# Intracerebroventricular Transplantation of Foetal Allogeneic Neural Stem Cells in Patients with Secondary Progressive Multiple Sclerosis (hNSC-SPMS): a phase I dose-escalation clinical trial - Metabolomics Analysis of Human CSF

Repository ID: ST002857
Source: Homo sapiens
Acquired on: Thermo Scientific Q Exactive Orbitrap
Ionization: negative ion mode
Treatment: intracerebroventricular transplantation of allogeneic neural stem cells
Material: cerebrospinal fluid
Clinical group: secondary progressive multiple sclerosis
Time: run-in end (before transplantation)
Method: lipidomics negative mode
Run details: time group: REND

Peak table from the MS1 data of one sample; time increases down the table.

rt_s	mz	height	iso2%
120	599.0605	3.8e5	-
120	315.0583	3.8e5	-
120	393.0693	3.6e5	36
120	471.0797	3.0e5	16
120	300.0432	2.7e5	-
120	600.0607	2.4e5	-
120	521.0829	2.4e5	23
120	141.0158	1.7e5	-
120	505.0519	1.7e5	20
120	318.0362	1.7e5	-
120	601.0584	1.6e5	-
120	135.0471	1.3e5	-
120	317.0715	1.2e5	-
121	311.1689	7.1e5	6
122	205.1592	1.7e5	-
125	199.1698	1.7e5	-
128	293.1796	1.3e5	-
130	325.1844	6.9e5	5
131	403.0921	3.8e6	18
131	361.2598	1.7e5	-
132	141.0158	1.7e5	-
133	222.6779	1.8e5	-
134	225.0311	1.8e6	-
134	240.0637	6.7e5	-
134	227.0217	4.9e5	-
134	226.0285	3.7e5	-
134	321.0502	3.6e5	-
134	497.0929	3.5e5	-
134	499.0902	2.3e5	-
135	373.0994	1.5e5	-
136	433.3170	1.3e5	-
136	339.2000	4.7e5	-
137	387.0974	5.1e5	-
137	223.3761	2.7e5	-
137	165.2614	1.8e5	-
138	469.0875	1.7e5	-
138	165.0399	5.2e7	7
138	149.0085	4.2e7	7
138	166.0395	5.6e6	4
138	150.0080	4.4e6	4
138	209.0665	1.6e6	8
138	449.0612	2.5e5	-
138	210.0659	1.6e5	-
138	423.0738	1.4e5	-
138	247.0439	1.3e5	-
138	508.0854	1.3e5	-
138	152.9671	1.2e5	-
139	150.9878	3.3e5	-
139	167.0192	2.7e5	-
139	373.0452	4.1e6	18
139	431.3016	2.3e5	-
139	141.0158	1.7e5	-
140	389.0766	7.6e7	18
140	449.0976	3.5e6	19
140	435.0819	2.4e6	18
140	671.1001	2.4e6	45
140	393.0696	8.6e5	-
140	471.0799	5.7e5	21
140	509.0099	3.9e5	-
140	452.0724	3.8e5	-
140	318.0360	3.1e5	-
140	282.9947	2.9e5	-
140	226.9865	2.0e5	-
140	581.0486	1.9e5	-
140	457.0643	1.8e5	-
140	429.0463	1.3e5	-
140	579.0702	1.2e5	-
141	449.0434	6.2e6	21
141	599.0603	2.5e6	37
141	425.0533	2.2e6	52
141	317.0370	1.4e6	-
141	377.0039	9.7e5	20
141	522.0829	6.9e5	-
141	300.0254	4.9e5	-
141	304.9643	4.5e5	-
141	523.0807	4.4e5	-
141	433.0663	4.4e5	17
141	509.0643	3.7e5	29
141	301.0232	3.1e5	-
141	359.0843	2.9e5	15
141	419.0504	2.7e5	22
141	743.1398	2.5e5	56
141	319.0333	2.1e5	-
141	531.0459	1.9e5	-
141	232.9242	1.6e5	-
141	388.2737	1.6e5	-
141	347.0115	1.5e5	-
141	471.0662	1.4e5	-
141	437.0249	1.3e5	-
141	581.1034	1.2e5	-
141	389.8780	1.9e5	-
141	375.0250	1.6e5	22
142	255.2328	1.1e7	2
142	645.3172	5.6e5	21
142	337.2363	2.7e5	-
144	695.3123	6.5e5	-
144	205.1590	3.5e5	-
145	222.6822	5.8e5	-
145	397.0660	1.3e5	-
146	224.0279	3.8e7	-
